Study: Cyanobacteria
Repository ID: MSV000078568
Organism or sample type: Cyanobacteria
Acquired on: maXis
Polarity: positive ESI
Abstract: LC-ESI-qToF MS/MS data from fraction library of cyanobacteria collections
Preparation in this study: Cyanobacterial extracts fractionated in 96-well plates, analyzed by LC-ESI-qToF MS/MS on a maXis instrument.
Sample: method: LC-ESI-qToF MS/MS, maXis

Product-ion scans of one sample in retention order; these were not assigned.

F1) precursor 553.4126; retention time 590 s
strong (>30%): 123.116 163.144 211.061 215.081 216.063 232.126 285.121 307.216 319.230 368.209 444.871 458.329 482.273 511.342 537.293 550.619 551.147 551.347

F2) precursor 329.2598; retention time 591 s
strong (>30%): 286.282 327.187 327.227
medium (5-30%): 97.100 105.066 125.134 152.947 160.136 172.137 211.807 246.053 260.974 268.266 283.182 285.280 287.293 290.025 315.158

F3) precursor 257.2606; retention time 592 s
strong (>30%): 229.215
medium (5-30%): 109.098 159.135 230.220 247.225
weak (<5%): 60.970 66.035 103.071 132.110 145.120 151.109 153.129 163.149 172.939 181.159 210.076 219.102 255.101

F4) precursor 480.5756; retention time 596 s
strong (>30%): 128.947 161.097 166.045 173.078 242.280 243.288 256.297 268.147 285.104 287.252 299.204 337.181 369.340 397.349 440.307 441.331 442.344 475.288

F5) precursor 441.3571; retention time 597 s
strong (>30%): 142.991 170.091 226.955 240.910 247.238 311.255 331.255 345.274 425.369 427.356 439.343
medium (5-30%): 158.963 177.113 282.262 308.897 315.303 366.352 398.350

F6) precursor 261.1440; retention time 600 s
strong (>30%): 154.962 169.131 203.911 206.125 213.008 219.102 220.867 221.154 245.987 258.275 259.114 259.167 259.199 259.281

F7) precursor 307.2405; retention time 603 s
strong (>30%): 305.155
medium (5-30%): 113.059 129.989 153.173 158.104 164.147 169.191 172.095 173.988 178.908 201.886 235.897 247.137 261.144 266.149 272.877 286.685 296.051

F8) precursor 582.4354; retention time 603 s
strong (>30%): 115.110 211.132 226.950 271.163 307.892 310.910 321.274 341.319 345.902 393.940 447.334 492.554 502.360 514.771 571.911 579.902 580.151 580.354

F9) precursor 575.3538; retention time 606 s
strong (>30%): 134.050 135.043 138.091 166.085 167.085 248.091 404.316 539.333 573.407
medium (5-30%): 133.082 158.966 217.047 223.067 261.923 302.123 306.898 384.096 507.365

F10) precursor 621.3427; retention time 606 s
strong (>30%): 561.284
medium (5-30%): 146.113 459.217 460.215 462.236 473.228 505.214 505.259 533.253 534.253 547.289 562.282 563.291 576.255 589.294 593.271 619.406 619.441

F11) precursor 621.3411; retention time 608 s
strong (>30%): 561.283
medium (5-30%): 146.116 413.262 459.214 460.226 461.232 473.227 515.235 517.272 519.229 533.255 534.249 547.270 562.287 564.290 593.283 594.270 619.428

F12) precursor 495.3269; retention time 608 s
strong (>30%): 158.960 211.077 226.949 282.324 323.200 336.815 337.126 362.927 414.276 416.267 451.790 455.295 457.387 493.374 493.416
medium (5-30%): 230.122 288.927 312.882
